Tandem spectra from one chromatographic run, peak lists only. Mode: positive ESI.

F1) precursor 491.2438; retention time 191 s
over 10%: 91.0715 109.0981 153.0533 173.0740 173.1459 179.0672 196.1288 200.1274 217.1024 226.0936 241.1163 259.0682 261.1390 263.1406 277.0927 279.1155 305.1661 311.8122 321.1147 339.1703 349.0100 393.2087 414.0988 435.2265 451.9326 451.9916 475.2239 491.2426.

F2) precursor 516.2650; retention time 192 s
over 10%: 153.0584 184.9881 187.0746 217.1023 219.0721 234.0841 246.1443 247.9252 261.1338 270.2242 272.8980 320.0863 321.9300 323.0370 434.2194 437.2431 470.1929 489.7880 490.9022 494.1717 495.1618 507.2295 507.5004 508.0013 510.0078 513.2595 513.7584 516.2655.

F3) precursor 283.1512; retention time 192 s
over 10%: 123.1170 143.0951 163.0801 231.1385 235.0791 265.1392 281.1696 283.1495. up to 10%: 97.0985 107.0437 167.8655 199.0921 211.1773 216.1042 228.0035 231.0850 232.0574 253.0779 263.1367 272.9915 279.9366.

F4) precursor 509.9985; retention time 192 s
over 10%: 99.0431 105.0697 120.0668 121.0669 182.0493 224.0381 225.1108 239.0740 295.0292 295.1181 314.1411 316.1890 329.1816 369.1554 412.9650 417.2206 422.1451 435.9410 465.1135 488.1069 492.1830 498.4920 498.9785 499.1323 506.8821 507.5014 507.9941 508.4946.

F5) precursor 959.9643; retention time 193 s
over 10%: 252.2715 270.0553 524.7123 706.0139 752.6636 783.2521 843.4529 854.5972 892.1861 922.0499 959.9685. up to 10%: 182.0501 275.0900 345.1331 351.1239 356.1214 383.2375 426.2463 478.0197 582.0740 662.2668 783.0046 813.2250 819.9402 837.6999 853.2473 922.0117 957.9995.

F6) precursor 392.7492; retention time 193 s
over 10%: 89.0598 102.0699 103.0425 107.0703 131.0705 133.0887 177.0902 179.0795 188.1022 193.0893 208.1380 221.1428 227.1755 239.1481 240.1505 243.1469 247.0823 274.0346 279.1666 283.1945 303.1388 315.0580 331.0373 340.0925 340.2047 353.9182 359.0920 391.1937.

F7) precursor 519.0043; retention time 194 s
over 10%: 89.0630 133.0816 181.0538 195.1200 197.0867 262.0578 285.0602 327.2058 328.6874 335.2654 337.1075 339.9823 340.8819 367.1237 368.0002 452.2873 455.9502 467.1147 471.7697 485.7465 493.0768 498.4879 503.2534 507.4981 516.2671 516.7665 517.1512 517.1929.

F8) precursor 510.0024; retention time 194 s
over 10%: 169.0375 191.1448 193.1599 232.9232 234.9713 243.0839 244.9251 247.9248 278.8544 283.1004 286.0565 298.0816 299.9239 313.0806 327.7956 351.2014 370.8670 395.4839 412.4795 438.7990 474.3330 479.2614 498.4931 498.9933 507.2754 507.4948 508.0104 508.4954.

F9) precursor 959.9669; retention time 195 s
over 10%: 181.0536 304.9292 336.1229 365.1216 373.1290 379.8425 382.8816 398.0372 430.9155 431.1186 504.8745 557.3171 567.8333 653.0827 660.8857 661.1273 716.2584 743.1040 749.2288 758.0065 769.0717 790.9957 795.1557 824.8253 884.8354 931.9628 958.0071 959.9673.

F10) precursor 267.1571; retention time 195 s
over 10%: 93.0695 161.0596 197.0053 207.1464 230.9227 237.1894 249.1469 250.1478 267.1536. up to 10%: 245.1592.

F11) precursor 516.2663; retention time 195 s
over 10%: 111.0486 132.1011 133.0862 225.1237 233.0805 233.1088 239.1346 258.9662 261.1371 267.1059 303.1145 325.0188 326.1723 333.1544 374.9643 393.2072 404.4798 410.2371 439.1411 442.1152 461.0023 489.2731 498.4922 501.9869 507.4927 511.2774 514.1367 516.2619.

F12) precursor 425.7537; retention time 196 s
over 10%: 89.0635 123.0431 133.0890 175.0920 177.1166 187.0293 188.1048 213.1254 232.1202 235.0743 239.1440 246.1189 265.1643 276.2161 284.1856 289.0545 289.0915 291.0870 294.1890 301.8976 309.1741 311.0808 311.8792 321.9909 329.1806 417.2447 417.7480 424.2182.

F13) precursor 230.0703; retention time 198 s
over 10%: 75.0440 100.9930 105.0331 106.0381 149.0572 150.0653 197.0105 215.0219 216.0280 230.0711. up to 10%: 145.0155 163.0222 179.0020 198.0664 213.9239 225.0647 226.7697.

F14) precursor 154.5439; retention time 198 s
over 10%: 105.0367 105.1023 106.0365 119.0043 133.9949 137.0175 149.9843 152.0407.

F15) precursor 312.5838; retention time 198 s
over 10%: 119.0855 145.0474 175.1158 181.0498 182.0518 215.0184 216.0240 219.0102 239.9983 249.0429 267.0527 279.1364 280.0294 283.0205 285.0639 287.0455 288.9831 292.0534 295.0490 296.0538 301.0793. up to 10%: 125.0611 143.0977 200.0709 229.0147 258.0196 294.1789 304.9645.

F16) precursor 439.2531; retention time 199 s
over 10%: 89.0591 90.0621 109.0662 133.0656 133.0871 146.9951 157.0465 166.0921 177.1099 201.0202 221.1405 222.1183 232.1292 233.0772 235.1163 239.1518 249.1148 251.1214 265.1702 283.1729 323.9161 327.1768 373.1389 379.2028 397.2149 428.7636 437.2556 439.2488.

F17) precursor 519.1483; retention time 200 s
over 10%: 498.4952 507.5080 519.1451. up to 10%: 86.0975 133.0905 181.0496 186.1339 194.9507 205.1348 215.1457 240.0260 263.0714 299.1736 302.0789 305.8766 338.1051 341.1343 358.1254 442.8542 482.9817 483.6537 507.9828 509.9879 510.9987 516.1349 516.2927 516.4978 517.3078.

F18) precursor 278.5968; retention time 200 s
over 10%: 89.0363 123.1156 176.9824 178.1647 191.1284 205.1165 212.9130 222.0702 226.0875 230.9296 235.1697 237.0841 249.9340 258.2126 258.9348 267.0873 269.0011 274.9685. up to 10%: 193.9840 237.0390 258.8256 267.1745.

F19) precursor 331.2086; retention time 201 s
over 10%: 123.1157 132.1028 154.0217 159.0658 161.1065 161.9932 181.0527 211.0701 242.1346 253.1318 280.2017 290.8975 298.1009 311.2027 331.2109. up to 10%: 149.0600 201.0755 240.9922 247.1038 268.9736 269.0666 276.9136 283.1693 316.1551 317.3004 323.0832 329.1520 329.2002.

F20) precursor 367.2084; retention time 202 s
over 10%: 251.1244 252.1276 309.1654 365.1967 367.2083. up to 10%: 95.0626 149.0947 153.0901 155.0313 166.0592 167.1071 176.0576 191.1431 195.1060 215.1280 244.0075 251.0940 265.1510 293.1312 307.1906 314.1115 327.0217 329.0108 336.3727 349.1917 365.0374 365.1547 365.2586.

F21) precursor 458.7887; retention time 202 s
over 10%: 89.0603 99.0853 107.0713 110.0744 122.0757 133.0856 134.0901 139.0361 163.0576 166.0901 167.1025 177.1156 177.1753 190.1257 230.1483 232.1277 254.1485 259.0404 283.1691 290.8967 307.1713 307.3548 327.1967 353.2191 354.9248 387.0888 407.9988 457.2868.

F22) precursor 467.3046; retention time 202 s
over 10%: 89.0588 133.0871 177.1090 188.1050 208.1058 221.1413 233.1532 239.1462 254.1408 283.1768 293.1296 337.6687 350.6873 361.1605 366.1473 372.9291 382.4401 394.1039 409.1985 446.8430 450.2722 450.8451 451.0898 461.7589 463.2474 465.2144 465.2471 467.3094.

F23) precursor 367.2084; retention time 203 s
over 10%: 251.1260 309.1654 365.1898 367.2094. up to 10%: 111.0439 161.0659 165.0879 168.0362 181.0671 197.1283 208.1081 223.0945 233.0800 247.9535 252.1302 263.1178 265.1299 267.2055 275.1258 291.1602 293.1492 298.0783 300.0302 322.1659 324.8736 329.1216 332.8933 349.2018.

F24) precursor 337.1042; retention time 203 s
over 10%: 131.0847 144.0970 151.0951 174.0743 183.0936 193.1612 203.1127 213.0712 219.0342 219.1607 221.0755 223.0892 233.0689 257.0267 267.1569 278.1645 279.0839 281.0957 299.0459 303.1581 306.0872 314.2677 322.1153 335.1775. up to 10%: 157.1722 247.1505 315.1191 331.3912.

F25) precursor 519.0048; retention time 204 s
over 10%: 179.0865 191.1006 229.9211 254.9978 285.1151 303.1355 307.1364 307.2005 366.8943 370.2204 379.4017 381.0980 395.4792 397.9458 411.9359 431.1622 433.9882 440.9180 443.0186 447.2273 453.1284 463.1963 491.2672 498.4890 507.4957 508.0587 513.8960 517.2025.

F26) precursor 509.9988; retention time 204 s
over 10%: 91.0541 113.0633 173.0781 193.1011 229.0548 230.0389 240.9201 249.1476 269.0406 281.1364 285.1410 295.1454 303.1198 318.0794 322.1698 355.0950 365.0862 379.9512 395.4784 450.8528 451.4786 452.2530 498.4966 498.9886 507.4947 508.0136 508.2835 510.0028.

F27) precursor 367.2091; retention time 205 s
over 10%: 251.1248 349.1989 365.1469 365.1945 367.2124. up to 10%: 112.0462 123.0415 133.0980 147.1156 158.0843 183.0959 208.1084 217.0079 226.1225 231.1407 233.0613 241.9633 252.1299 269.1518 275.1199 289.1093 293.1333 301.0083 309.1677 331.1653 338.8974 351.2428 365.2553.

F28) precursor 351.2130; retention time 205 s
over 10%: 349.1926 351.2129. up to 10%: 101.0604 173.1517 173.9032 181.0807 188.7892 191.1375 193.0519 195.1435 227.1670 235.0947 249.1080 262.1419 263.1584 282.1375 293.2080 294.1366 302.2044 318.1297 331.2166 332.9014 333.1132 333.2092 335.2260 347.9937 349.0430 349.1141.

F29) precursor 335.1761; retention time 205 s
over 10%: 333.0634. up to 10%: 99.0477 133.0856 140.0783 161.0907 170.1292 174.0646 188.0840 202.1068 210.0346 216.1262 223.0943 229.1164 229.1452 233.0678 235.0956 240.1118 268.9614 271.1746 284.1439 284.1882 288.9153 299.0771 304.9590 308.9077 315.1473 316.9524 333.2081.

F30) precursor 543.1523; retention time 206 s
over 10%: 218.0996 223.9178 233.0801 284.1360 333.0614 334.0656 428.3808 513.2723 513.7751. up to 10%: 131.0459 137.0601 148.1229 186.0567 207.1028 233.1163 249.0176 304.1503 316.0790 346.1424 356.8072 382.2472 416.7191 439.1475 447.0475 465.9774 499.0006 507.5048 533.2895.

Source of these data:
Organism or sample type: Homo sapiens
Mass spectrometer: maXis
Clinical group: healthy
Method: C18 reverse phase, ESI positive, maXis
Extract: ethanol-water 1:1
Material: facial skin swab
Study: Shiseido skin samples
MassIVE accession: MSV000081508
